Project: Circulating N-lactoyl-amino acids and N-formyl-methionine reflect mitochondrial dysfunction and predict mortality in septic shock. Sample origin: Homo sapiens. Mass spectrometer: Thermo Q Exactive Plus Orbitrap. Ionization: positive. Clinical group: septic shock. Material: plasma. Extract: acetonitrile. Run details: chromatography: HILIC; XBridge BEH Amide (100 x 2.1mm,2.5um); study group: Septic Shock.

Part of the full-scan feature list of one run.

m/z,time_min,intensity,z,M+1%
762.020,6.20,3.0e6,1,33
414.955,6.20,2.8e6,1,9
714.955,6.20,2.8e6,1,13
353.006,6.20,2.8e6,-,-
609.493,6.20,2.4e6,-,-
376.942,6.20,2.3e6,-,-
468.946,6.20,2.3e6,-,-
540.948,6.20,2.2e6,-,-
458.945,6.20,2.2e6,-,-
796.958,6.20,2.2e6,-,-
390.994,6.20,2.1e6,1,10
580.472,6.20,2.1e6,1,9
578.961,6.20,2.1e6,-,-
691.496,6.20,1.9e6,-,-
813.998,6.20,1.7e6,1,28
498.469,6.20,1.7e6,2,32
703.476,6.20,1.6e6,-,-
907.982,6.20,1.5e6,1,22
890.942,6.22,2.2e6,1,21
837.960,6.22,1.9e6,1,25
650.494,6.22,1.9e6,-,-
855.000,6.22,1.7e6,1,21
649.992,6.23,6.2e6,1,10
527.490,6.23,3.0e6,-,-
772.997,6.23,2.6e6,-,-
579.970,6.25,6.7e6,-,-
808.939,6.25,3.2e6,-,-
227.991,6.25,2.8e6,1,26
457.969,6.25,2.6e6,-,-
187.005,6.25,1.6e6,-,-
128.953,6.27,1.5e8,1,1
250.949,6.27,1.5e7,-,-
332.952,6.27,7.0e6,1,6
144.985,6.27,5.1e6,-,-
480.927,6.27,4.9e6,1,8
316.921,6.27,4.5e6,-,-
398.924,6.27,4.4e6,-,-
210.956,6.27,3.4e6,-,-
521.928,6.27,1.7e6,-,-
234.918,6.29,4.2e6,-,-
168.946,6.29,3.0e6,-,-
274.910,6.29,1.7e6,-,-
178.059,6.31,1.2e7,-,-
160.133,6.31,4.0e6,1,8
192.074,6.31,3.1e6,-,-
337.049,6.33,5.4e7,1,20
359.031,6.33,2.7e7,1,20
170.092,6.33,2.5e7,1,8
365.105,6.33,1.1e7,1,13
203.053,6.33,1.1e7,1,7
381.013,6.33,9.6e6,1,19
169.058,6.33,3.4e6,-,-
651.109,6.33,2.9e6,1,51
421.005,6.33,2.7e6,1,17
673.091,6.33,2.3e6,1,48
198.085,6.33,2.0e6,-,-
315.067,6.35,9.7e7,1,21
629.127,6.35,2.5e6,1,53
293.098,6.35,2.0e6,1,8
156.077,6.37,2.8e7,1,7
377.146,6.37,7.7e6,-,-
110.071,6.37,4.1e6,1,5
276.119,6.53,4.2e6,1,9
164.921,6.53,1.9e6,-,-
293.098,6.55,1.4e8,1,11
235.093,6.55,1.2e7,1,9
142.939,6.55,5.4e6,-,-
160.060,6.55,2.8e6,-,-
249.108,6.55,2.4e6,1,11
262.888,6.55,2.4e6,-,-
315.080,6.59,1.3e7,1,11
229.118,6.59,8.9e6,1,11
147.076,6.59,5.8e6,1,6
130.050,6.59,3.8e6,1,5
143.118,6.59,2.0e6,1,7
118.086,6.59,1.7e6,-,-
156.077,6.63,2.2e7,1,6
170.092,6.63,1.6e7,1,8
110.071,6.63,3.2e6,1,6
351.159,6.67,1.9e6,-,-
315.080,6.69,2.4e8,1,11
187.071,6.69,3.1e6,1,6
293.098,6.71,1.2e9,1,11
189.087,6.71,1.3e7,1,8
235.092,6.71,9.5e6,1,8
247.092,6.71,8.4e6,1,9
102.055,6.71,3.2e6,1,5
331.045,6.73,3.0e8,1,11
661.082,6.73,2.9e7,1,22
623.135,6.73,2.3e7,1,24
160.060,6.73,2.1e7,1,6
372.071,6.73,1.9e7,1,13
496.063,6.73,1.1e7,2,36
132.066,6.73,8.0e6,1,7
391.066,6.73,6.6e6,1,11
335.037,6.73,6.1e6,1,12
353.026,6.73,5.9e6,1,12
186.539,6.73,2.4e6,-,-
953.173,6.73,1.6e6,1,40
346.009,6.79,1.7e6,-,-
